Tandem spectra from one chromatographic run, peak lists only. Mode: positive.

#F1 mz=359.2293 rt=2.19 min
[117.102:21]; [132.100:10]; [152.068:8]; [185.128:7]; [194.079:10]; [197.131:16]; [200.135:8]; [215.084:7]; [228.131:100]; [242.152:14]; [243.134:19]; [262.030:7]; [316.243:8]; [359.234:65]

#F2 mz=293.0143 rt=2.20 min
[120.083:8]; [174.106:9]; [203.025:8]; [207.060:8]; [208.027:11]; [208.129:7]; [218.998:15]; [219.049:8]; [251.049:8]; [255.067:9]; [257.127:18]; [270.022:8]; [291.147:11]; [293.018:100]

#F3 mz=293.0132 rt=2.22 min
[86.089:7]; [123.045:10]; [147.116:9]; [191.938:6]; [214.132:8]; [219.036:6]; [229.038:6]; [231.026:9]; [241.016:6]; [244.068:6]; [245.068:7]; [248.029:6]; [252.871:6]; [293.010:100]

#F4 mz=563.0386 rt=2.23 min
[179.072:5]; [271.030:8]; [293.014:100]; [294.015:14]; [311.027:11]; [334.034:4]; [344.995:8]

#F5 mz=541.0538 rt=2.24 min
[116.025:5]; [156.012:24]; [271.033:100]; [272.039:13]; [273.034:10]; [440.829:5]; [518.056:4]

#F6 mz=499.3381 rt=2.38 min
[120.086:5]; [129.143:11]; [155.116:12]; [156.124:6]; [220.138:7]; [225.091:6]; [226.094:10]; [369.190:6]; [422.223:9]; [453.258:9]; [467.276:13]; [479.279:9]; [496.300:100]; [497.296:25]

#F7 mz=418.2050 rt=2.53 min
[123.044:47]; [165.056:29]; [235.145:9]; [236.128:100]; [237.129:9]; [253.156:83]; [254.163:4]; [330.830:4]; [369.035:6]; [376.997:4]; [399.200:5]; [418.203:26]

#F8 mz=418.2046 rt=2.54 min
[123.042:18]; [137.067:6]; [140.001:6]; [165.055:16]; [189.938:7]; [217.099:6]; [235.080:6]; [236.129:100]; [237.133:25]; [253.156:52]; [254.152:9]; [320.918:6]; [384.996:6]; [392.814:7]

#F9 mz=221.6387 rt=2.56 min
[107.049:100]; [108.048:17]; [119.050:6]; [121.063:17]; [129.136:7]; [138.067:7]; [139.100:8]; [149.063:7]; [163.111:8]; [170.967:10]; [176.139:6]; [206.116:64]; [207.119:10]; [209.062:16]

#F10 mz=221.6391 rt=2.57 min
[107.049:100]; [108.051:14]; [121.060:5]; [128.050:6]; [206.118:25]; [207.121:5]

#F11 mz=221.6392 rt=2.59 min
[79.051:4]; [107.048:100]; [108.053:12]; [121.064:7]; [149.062:6]; [149.085:4]; [206.118:27]; [207.123:4]

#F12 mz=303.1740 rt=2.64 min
[84.083:11]; [111.043:7]; [124.073:24]; [134.099:6]; [138.095:23]; [169.103:7]; [180.104:100]; [189.120:7]; [239.940:7]; [254.121:9]; [263.141:7]; [267.033:9]; [288.192:7]; [299.074:8]

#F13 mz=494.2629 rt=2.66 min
[169.142:8]; [171.148:10]; [173.036:7]; [199.041:9]; [206.081:7]; [215.140:10]; [287.039:12]; [295.975:11]; [338.208:8]; [346.241:9]; [356.164:9]; [358.199:7]; [441.109:7]; [494.263:100]

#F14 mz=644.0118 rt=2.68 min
[178.896:10]; [249.128:10]; [266.050:9]; [333.079:11]; [349.008:12]; [371.198:9]; [397.144:10]; [404.143:10]; [427.877:11]; [436.527:11]; [501.932:9]; [529.229:11]; [617.225:9]; [644.013:100]

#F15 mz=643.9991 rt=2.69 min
[177.051:82]; [224.990:76]; [292.905:88]; [334.987:79]; [399.027:82]; [405.080:100]; [413.044:76]; [442.112:76]; [451.051:76]; [452.207:82]; [454.057:79]; [494.534:79]; [529.385:94]; [529.615:91]

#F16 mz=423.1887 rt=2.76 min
[84.083:7]; [86.095:12]; [126.024:9]; [130.079:10]; [136.062:9]; [202.995:9]; [242.104:8]; [289.911:7]; [296.753:8]; [303.175:12]; [308.058:7]; [323.132:8]; [377.651:8]; [423.193:100]

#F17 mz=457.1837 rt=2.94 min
[99.992:12]; [140.066:19]; [164.070:24]; [180.102:14]; [186.074:9]; [216.147:9]; [222.969:10]; [228.077:14]; [242.956:10]; [263.085:12]; [314.039:10]; [332.100:100]; [333.102:14]; [425.818:15]

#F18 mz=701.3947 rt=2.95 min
[337.109:10]; [372.999:9]; [401.386:11]; [403.029:9]; [530.943:10]; [532.001:10]; [538.230:12]; [539.127:11]; [542.084:10]; [580.569:9]; [620.860:10]; [622.026:15]; [644.008:41]; [701.398:100]

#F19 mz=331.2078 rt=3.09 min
[105.038:6]; [149.059:36]; [176.999:6]; [191.100:5]; [201.011:6]; [216.065:6]; [269.089:7]; [275.996:6]; [276.917:5]; [283.099:6]; [284.896:5]; [329.165:13]; [329.196:6]; [331.208:100]

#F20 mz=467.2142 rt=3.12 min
[154.931:5]; [225.090:5]; [327.921:5]; [333.899:6]; [343.162:6]; [354.698:6]; [355.264:6]; [367.365:6]; [397.403:5]; [428.126:5]; [433.360:5]; [434.104:5]; [452.175:5]; [467.219:100]

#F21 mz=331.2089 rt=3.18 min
[149.057:16]; [159.003:3]; [165.020:3]; [182.998:3]; [198.081:3]; [199.139:3]; [246.016:4]; [261.057:4]; [282.099:4]; [303.147:4]; [309.674:3]; [313.946:4]; [329.190:14]; [331.209:100]

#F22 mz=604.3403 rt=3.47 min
[89.060:20]; [188.107:11]; [248.142:11]; [277.094:11]; [298.961:12]; [335.007:13]; [343.175:15]; [362.769:13]; [506.248:11]; [518.902:12]; [548.553:14]; [576.560:12]; [593.334:17]; [604.336:100]

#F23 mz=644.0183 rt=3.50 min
[110.073:12]; [132.101:9]; [296.907:9]; [334.005:10]; [370.076:12]; [371.155:9]; [430.812:11]; [460.165:11]; [523.312:10]; [573.114:10]; [586.948:11]; [603.076:13]; [640.798:10]; [644.013:100]

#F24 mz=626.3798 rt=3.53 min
[133.085:10]; [199.125:12]; [229.925:7]; [243.148:9]; [246.926:10]; [250.910:8]; [290.926:8]; [291.941:8]; [478.986:13]; [541.016:8]; [622.061:10]; [622.952:9]; [623.034:100]; [624.039:40]

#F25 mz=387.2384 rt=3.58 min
[97.067:13]; [145.025:13]; [164.065:13]; [187.109:13]; [189.113:12]; [257.130:17]; [280.804:15]; [282.926:13]; [291.216:23]; [320.912:12]; [325.143:16]; [367.213:13]; [376.199:14]; [387.235:100]

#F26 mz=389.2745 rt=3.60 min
[143.084:15]; [145.105:13]; [157.098:13]; [211.152:19]; [229.159:26]; [271.164:13]; [324.141:15]; [324.651:13]; [335.235:20]; [353.247:48]; [355.254:15]; [371.260:77]; [372.260:24]; [387.236:100]

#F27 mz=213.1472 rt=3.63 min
[93.971:4]; [111.081:6]; [112.090:5]; [123.084:9]; [125.986:15]; [133.031:5]; [167.861:5]; [168.130:6]; [172.919:6]; [185.118:5]; [187.977:6]; [194.950:5]; [208.981:6]; [213.146:100]

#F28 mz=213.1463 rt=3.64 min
[84.960:11]; [99.045:10]; [125.984:16]; [130.998:9]; [150.945:9]; [151.121:13]; [157.046:10]; [160.015:12]; [188.953:8]; [191.013:11]; [194.094:9]; [200.043:8]; [203.102:11]; [213.147:100]

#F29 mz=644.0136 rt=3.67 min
[119.056:13]; [119.089:10]; [126.056:9]; [147.050:10]; [173.016:9]; [258.948:10]; [395.050:9]; [434.027:12]; [497.326:9]; [523.450:10]; [530.930:10]; [632.697:9]; [641.441:11]; [644.012:100]

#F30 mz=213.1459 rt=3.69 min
[84.958:11]; [134.010:4]; [138.989:10]; [146.049:10]; [149.087:9]; [168.113:7]; [172.958:5]; [175.084:8]; [182.086:7]; [184.001:8]; [192.017:6]; [192.048:9]; [200.038:7]; [213.145:100]

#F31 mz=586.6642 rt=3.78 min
[124.080:5]; [164.070:6]; [211.124:7]; [269.127:7]; [343.166:100]; [344.170:8]; [464.217:4]; [466.238:6]; [586.667:11]

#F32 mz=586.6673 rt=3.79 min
[89.060:11]; [133.088:5]; [146.094:6]; [164.069:7]; [177.111:10]; [211.121:8]; [232.132:5]; [309.171:5]; [343.105:5]; [343.166:100]; [344.177:6]; [466.231:6]; [496.516:4]; [585.005:5]

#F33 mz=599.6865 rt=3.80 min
[89.058:100]; [133.086:41]; [144.048:35]; [166.088:43]; [177.114:36]; [209.120:39]; [221.138:37]; [250.807:48]; [265.148:37]; [276.160:92]; [338.120:35]; [367.872:44]; [438.710:36]; [537.997:35]

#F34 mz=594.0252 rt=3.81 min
[89.061:4]; [211.122:4]; [343.165:100]; [344.169:31]; [591.318:45]; [592.321:28]

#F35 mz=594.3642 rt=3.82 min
[133.086:9]; [177.109:4]; [211.126:6]; [343.165:100]; [344.169:25]; [345.175:4]; [466.237:5]; [467.247:4]; [591.318:64]; [592.322:44]

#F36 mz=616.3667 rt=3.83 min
[89.058:100]; [133.087:96]; [212.917:48]; [243.943:81]; [247.932:65]; [287.947:56]; [290.924:44]; [311.948:73]; [349.968:59]; [393.963:84]; [477.981:54]; [540.012:54]; [558.008:62]; [614.360:52]

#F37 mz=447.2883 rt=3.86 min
[123.084:7]; [124.036:8]; [148.122:9]; [188.037:7]; [209.053:10]; [277.966:7]; [294.685:8]; [314.965:9]; [319.141:8]; [337.668:7]; [418.696:10]; [431.501:8]; [445.292:8]; [447.291:100]

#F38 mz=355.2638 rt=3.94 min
[105.070:10]; [133.099:8]; [145.102:14]; [157.100:10]; [159.115:11]; [178.123:7]; [181.101:10]; [191.104:7]; [215.166:9]; [227.144:10]; [276.936:8]; [298.159:8]; [300.209:9]; [355.266:100]

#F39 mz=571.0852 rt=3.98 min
[87.044:16]; [89.062:53]; [124.079:34]; [133.086:100]; [144.078:21]; [146.095:24]; [168.106:35]; [177.112:16]; [188.105:26]; [210.119:18]; [411.224:18]; [429.229:16]; [527.196:16]; [545.207:39]

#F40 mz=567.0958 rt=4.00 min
[89.059:82]; [102.066:63]; [124.081:52]; [133.086:100]; [146.094:38]; [155.100:30]; [164.104:18]; [177.111:50]; [199.124:26]; [221.139:22]; [243.161:24]; [527.196:19]; [545.215:40]; [565.359:21]

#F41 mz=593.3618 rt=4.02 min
[80.054:11]; [89.060:21]; [102.068:9]; [124.079:8]; [133.085:29]; [146.094:8]; [166.090:14]; [177.113:18]; [188.105:11]; [199.126:17]; [343.166:76]; [344.168:19]; [467.244:8]; [591.318:100]

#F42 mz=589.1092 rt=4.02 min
[89.059:31]; [102.067:9]; [133.086:42]; [146.093:14]; [155.099:12]; [177.112:25]; [221.137:7]; [243.156:8]; [343.167:100]; [344.171:16]; [463.213:8]; [464.218:8]; [466.235:8]; [587.281:9]

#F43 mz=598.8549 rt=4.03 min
[87.042:10]; [89.059:67]; [102.067:18]; [124.080:24]; [133.086:100]; [146.097:11]; [155.103:10]; [168.106:20]; [177.111:48]; [188.104:13]; [190.123:16]; [199.128:22]; [221.143:11]; [254.144:15]

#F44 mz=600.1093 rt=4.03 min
[89.059:100]; [102.067:40]; [117.089:17]; [124.079:55]; [133.085:73]; [146.094:25]; [155.097:25]; [166.090:23]; [168.105:24]; [177.112:99]; [199.128:40]; [221.135:49]; [299.142:20]; [302.171:15]

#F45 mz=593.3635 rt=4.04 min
[89.058:5]; [133.087:9]; [177.112:5]; [179.099:4]; [211.116:5]; [343.165:100]; [344.168:31]; [345.171:4]; [466.234:11]; [467.243:10]; [511.071:5]; [588.806:4]; [590.307:14]; [591.319:79]

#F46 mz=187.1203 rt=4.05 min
[75.028:6]; [82.072:6]; [89.940:10]; [116.004:7]; [119.978:10]; [127.092:6]; [145.112:14]; [151.055:6]; [163.007:7]; [163.114:5]; [164.007:7]; [169.006:9]; [181.014:7]; [187.123:100]

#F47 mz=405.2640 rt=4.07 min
[119.084:14]; [199.109:8]; [209.133:14]; [210.143:8]; [225.166:10]; [229.169:8]; [253.159:8]; [268.185:17]; [269.186:14]; [327.229:8]; [333.207:10]; [352.240:10]; [369.242:40]; [405.268:100]

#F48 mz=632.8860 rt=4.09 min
[80.054:18]; [89.059:48]; [102.068:25]; [124.078:23]; [133.087:58]; [146.095:22]; [177.113:100]; [221.137:23]; [251.079:18]; [265.163:34]; [277.096:18]; [329.870:15]; [351.200:16]; [622.171:17]

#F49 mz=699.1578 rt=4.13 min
[80.055:27]; [89.058:100]; [102.068:13]; [124.080:23]; [133.085:97]; [146.094:12]; [155.101:20]; [166.092:17]; [168.111:14]; [177.111:64]; [188.103:15]; [221.140:30]; [232.129:12]; [254.141:16]

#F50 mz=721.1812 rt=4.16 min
[80.055:34]; [87.045:18]; [89.060:97]; [102.067:22]; [124.082:26]; [133.087:100]; [146.094:19]; [155.100:18]; [168.114:22]; [175.098:26]; [177.113:73]; [199.125:22]; [221.140:57]; [243.149:22]

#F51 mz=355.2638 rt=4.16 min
[95.087:10]; [131.088:11]; [133.094:7]; [145.102:9]; [161.133:11]; [175.139:7]; [198.147:6]; [199.148:9]; [242.196:6]; [245.154:6]; [261.181:6]; [287.149:6]; [353.240:7]; [355.267:100]

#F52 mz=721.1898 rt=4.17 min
[89.060:71]; [115.073:11]; [117.089:12]; [124.081:31]; [132.079:12]; [133.084:100]; [168.098:16]; [177.112:58]; [199.125:14]; [221.137:47]; [243.150:37]; [265.160:23]; [287.178:14]; [355.266:11]

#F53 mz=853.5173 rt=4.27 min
[87.045:27]; [89.059:87]; [102.068:21]; [117.090:21]; [124.081:30]; [133.085:100]; [146.093:26]; [177.112:60]; [190.121:19]; [199.126:31]; [221.138:55]; [243.149:29]; [265.164:30]; [287.180:18]

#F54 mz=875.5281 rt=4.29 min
[80.054:16]; [89.058:66]; [117.091:13]; [124.080:15]; [133.085:100]; [146.093:13]; [155.098:16]; [177.112:64]; [199.125:30]; [221.139:35]; [243.150:26]; [265.161:23]; [287.178:14]; [874.006:12]

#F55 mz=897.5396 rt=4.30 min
[87.042:19]; [89.058:69]; [117.090:23]; [124.081:18]; [133.084:100]; [146.094:15]; [177.111:60]; [199.124:18]; [221.138:38]; [243.149:16]; [265.162:29]; [894.762:17]; [895.012:14]; [896.031:16]

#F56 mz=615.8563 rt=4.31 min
[80.053:16]; [87.042:20]; [89.058:78]; [102.065:28]; [124.078:42]; [133.083:100]; [146.092:35]; [155.096:27]; [166.088:12]; [168.104:23]; [177.109:74]; [188.101:13]; [199.122:24]; [221.135:31]

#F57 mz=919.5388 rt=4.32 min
[87.040:12]; [89.058:100]; [117.089:28]; [124.079:24]; [133.083:97]; [146.092:13]; [177.111:67]; [221.135:32]; [234.141:20]; [243.151:17]; [265.160:16]; [472.279:11]; [917.041:11]; [918.013:15]

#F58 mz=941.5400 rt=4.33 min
[87.039:26]; [89.057:70]; [117.088:15]; [124.077:11]; [133.081:100]; [155.089:16]; [177.107:38]; [199.121:13]; [221.134:44]; [265.159:13]; [357.270:30]; [815.439:13]; [938.783:19]; [939.795:12]

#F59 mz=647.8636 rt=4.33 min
[87.041:22]; [89.057:98]; [102.064:24]; [124.077:41]; [133.082:100]; [144.072:17]; [146.090:30]; [155.095:19]; [166.086:20]; [168.103:17]; [177.107:67]; [188.096:21]; [199.121:17]; [221.133:31]

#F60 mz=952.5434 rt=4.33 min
[89.057:100]; [113.059:15]; [133.082:76]; [177.106:34]; [199.122:32]; [212.126:18]; [221.133:22]; [243.142:20]; [265.157:28]; [757.522:17]; [898.044:14]; [950.004:22]; [950.588:16]; [951.026:32]

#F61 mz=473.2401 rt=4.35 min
[89.056:19]; [102.061:7]; [121.097:7]; [124.078:7]; [133.083:10]; [135.117:7]; [155.092:7]; [161.129:11]; [177.111:12]; [221.136:10]; [275.187:13]; [357.267:100]; [358.267:16]; [376.281:9]

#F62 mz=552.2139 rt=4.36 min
[80.051:43]; [87.041:20]; [89.057:85]; [102.064:58]; [124.076:40]; [133.082:100]; [146.090:31]; [155.093:14]; [168.102:24]; [177.106:48]; [221.132:20]; [413.220:22]; [493.178:12]; [529.201:33]

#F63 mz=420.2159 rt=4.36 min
[130.063:32]; [136.077:10]; [166.082:39]; [180.098:12]; [220.096:7]; [235.117:6]; [237.124:7]; [291.161:26]; [295.137:100]; [296.140:18]; [297.145:6]; [303.160:14]; [357.271:7]; [374.005:6]

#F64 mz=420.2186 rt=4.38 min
[85.023:4]; [130.062:16]; [164.061:4]; [166.082:31]; [180.098:14]; [222.111:6]; [235.115:8]; [280.114:10]; [291.160:9]; [295.139:100]; [296.140:22]; [303.168:7]

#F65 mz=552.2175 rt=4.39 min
[87.040:13]; [89.057:34]; [102.065:22]; [124.078:29]; [133.083:63]; [146.090:14]; [177.107:35]; [199.124:14]; [395.217:15]; [413.225:40]; [493.178:13]; [511.188:26]; [529.202:100]; [530.217:18]

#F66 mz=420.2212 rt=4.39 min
[130.063:7]; [166.081:34]; [177.006:5]; [180.100:6]; [181.105:5]; [222.111:5]; [235.113:10]; [280.111:8]; [291.174:6]; [292.170:5]; [295.139:100]; [296.140:21]; [303.161:9]; [401.291:6]

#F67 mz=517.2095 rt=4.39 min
[80.052:37]; [89.058:100]; [102.066:62]; [124.078:54]; [131.065:16]; [133.081:70]; [142.934:71]; [144.073:13]; [146.091:36]; [175.086:19]; [177.110:46]; [199.121:27]; [452.888:13]; [517.211:44]

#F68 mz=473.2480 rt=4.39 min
[80.052:6]; [89.059:9]; [102.066:13]; [124.077:7]; [133.082:9]; [149.129:9]; [177.106:10]; [195.134:6]; [275.190:7]; [357.271:100]; [358.236:6]; [358.281:12]; [375.278:13]; [471.284:6]

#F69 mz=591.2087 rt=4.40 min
[80.053:27]; [87.042:21]; [89.057:89]; [102.065:39]; [124.077:43]; [133.082:100]; [146.092:46]; [155.095:15]; [168.104:19]; [177.108:65]; [188.100:13]; [199.121:16]; [221.133:25]; [343.158:14]

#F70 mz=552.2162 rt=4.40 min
[89.057:31]; [102.067:18]; [124.078:17]; [133.083:46]; [177.108:20]; [188.101:12]; [199.119:15]; [395.214:11]; [413.228:27]; [493.180:16]; [511.190:14]; [529.200:100]; [530.206:25]; [531.198:14]

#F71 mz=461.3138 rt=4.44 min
[89.057:6]; [146.075:5]; [173.013:5]; [185.130:8]; [251.915:4]; [264.002:5]; [267.192:5]; [289.153:4]; [299.162:6]; [311.968:4]; [351.120:7]; [358.019:6]; [459.220:5]; [461.313:100]

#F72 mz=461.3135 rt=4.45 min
[99.046:13]; [163.108:14]; [211.114:10]; [211.133:11]; [242.141:9]; [266.908:11]; [328.245:10]; [338.855:10]; [360.051:11]; [371.235:11]; [400.829:10]; [417.510:9]; [438.999:12]; [461.314:100]

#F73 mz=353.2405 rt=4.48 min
[99.982:16]; [119.084:19]; [121.099:18]; [129.068:17]; [207.032:14]; [227.138:27]; [229.156:16]; [230.154:13]; [237.157:13]; [243.171:16]; [278.159:13]; [293.182:18]; [336.242:20]; [353.243:100]

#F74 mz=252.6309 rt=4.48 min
[108.957:8]; [154.927:8]; [164.078:10]; [196.105:8]; [199.100:11]; [203.096:10]; [205.098:14]; [213.084:10]; [223.116:25]; [228.990:9]; [232.119:26]; [241.124:100]; [241.158:10]; [244.137:9]

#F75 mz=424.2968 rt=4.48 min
[131.082:7]; [185.135:7]; [211.146:6]; [223.144:6]; [229.154:6]; [245.143:6]; [283.199:7]; [335.228:15]; [353.243:23]; [371.251:100]; [372.255:26]; [389.268:5]; [409.205:6]; [424.296:30]

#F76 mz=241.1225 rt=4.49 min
[129.068:7]; [147.114:7]; [182.043:9]; [189.025:7]; [194.039:7]; [196.091:7]; [216.979:8]; [223.110:14]; [231.083:8]; [231.177:7]; [232.118:25]; [235.083:8]; [236.152:7]; [241.122:100]

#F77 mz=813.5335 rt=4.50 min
[335.231:22]; [353.244:27]; [354.246:19]; [355.257:57]; [356.258:9]; [371.252:100]; [372.254:26]; [373.265:90]; [374.274:21]; [389.265:9]; [390.258:9]; [391.271:9]; [425.281:10]; [813.540:18]

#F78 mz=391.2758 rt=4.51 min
[131.082:5]; [133.098:5]; [145.099:6]; [159.114:9]; [161.128:7]; [213.159:10]; [337.251:5]; [353.238:8]; [355.255:100]; [356.258:20]; [371.248:17]; [373.267:33]; [374.265:8]; [391.278:6]

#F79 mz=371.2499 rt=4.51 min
[145.098:6]; [159.113:7]; [185.129:4]; [199.143:6]; [213.159:7]; [227.174:5]; [239.174:11]; [245.147:8]; [254.198:8]; [273.179:5]; [337.245:6]; [355.255:100]; [356.259:15]

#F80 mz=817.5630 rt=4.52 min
[245.148:4]; [355.255:100]; [356.259:26]; [373.265:71]; [374.269:18]; [391.276:6]; [799.553:10]; [800.556:5]; [817.564:34]

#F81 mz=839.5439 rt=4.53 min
[355.255:11]; [356.259:7]; [373.265:4]; [431.267:100]; [432.270:26]; [433.275:4]; [449.276:7]; [632.398:5]; [839.544:23]

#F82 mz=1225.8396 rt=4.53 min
[355.255:100]; [356.258:27]; [373.265:85]; [374.269:22]; [391.276:7]; [799.555:7]; [817.563:61]; [818.566:34]; [819.571:8]

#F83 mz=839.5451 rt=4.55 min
[355.257:8]; [356.259:6]; [431.268:100]; [432.271:27]; [449.275:6]; [839.545:23]

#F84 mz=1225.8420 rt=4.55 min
[337.248:6]; [355.255:100]; [356.259:21]; [373.266:81]; [374.265:18]; [391.276:6]; [799.550:5]; [800.558:4]; [817.564:71]; [818.567:34]; [819.574:15]; [820.577:4]

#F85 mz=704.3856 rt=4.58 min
[129.099:12]; [133.083:13]; [146.058:26]; [210.107:13]; [270.143:11]; [310.170:18]; [395.221:10]; [455.216:13]; [458.261:10]; [643.993:16]; [672.601:10]; [701.559:9]; [702.384:10]; [704.386:100]

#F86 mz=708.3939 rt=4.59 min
[89.059:6]; [141.061:8]; [146.058:7]; [198.185:7]; [222.181:7]; [240.106:6]; [400.730:6]; [466.184:7]; [466.213:6]; [627.152:6]; [705.386:42]; [706.379:10]; [706.396:10]; [708.397:100]

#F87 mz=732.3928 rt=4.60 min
[80.054:9]; [147.067:9]; [161.116:7]; [166.087:12]; [200.107:6]; [222.183:7]; [364.159:8]; [421.176:14]; [526.170:8]; [687.370:7]; [701.985:7]; [730.370:9]; [730.427:7]; [732.396:100]

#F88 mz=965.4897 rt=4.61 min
[299.066:2]; [331.093:13]; [391.112:2]; [415.108:3]; [427.117:3]; [445.121:11]; [507.121:25]; [508.135:4]; [525.148:4]; [962.475:9]; [962.990:3]; [963.484:4]; [963.983:3]; [965.488:100]

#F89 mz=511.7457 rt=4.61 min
[121.102:5]; [175.143:6]; [219.014:9]; [279.035:15]; [280.060:8]; [335.025:7]; [481.074:19]; [491.229:9]; [491.737:10]; [500.237:100]; [500.737:55]; [501.240:30]; [501.745:6]; [511.742:7]

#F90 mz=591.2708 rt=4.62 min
[146.058:96]; [180.099:54]; [180.135:35]; [203.078:84]; [208.130:23]; [236.102:38]; [239.101:23]; [265.083:22]; [282.107:32]; [303.160:24]; [327.129:23]; [343.158:49]; [384.151:56]; [591.268:100]

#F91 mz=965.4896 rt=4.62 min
[85.025:3]; [185.038:3]; [299.068:3]; [331.094:10]; [427.114:5]; [441.368:3]; [445.119:4]; [489.107:5]; [507.122:19]; [545.191:3]; [962.481:8]; [962.979:2]; [963.984:2]; [965.491:100]

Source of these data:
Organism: Homo sapiens
MS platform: impact
Time: day 18
Method: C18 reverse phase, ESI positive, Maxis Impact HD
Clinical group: healthy
Extract: ethanol-water (9:1)
Material: feces
Project: Malawi Legume Study
Keywords: Stool, metabolomics
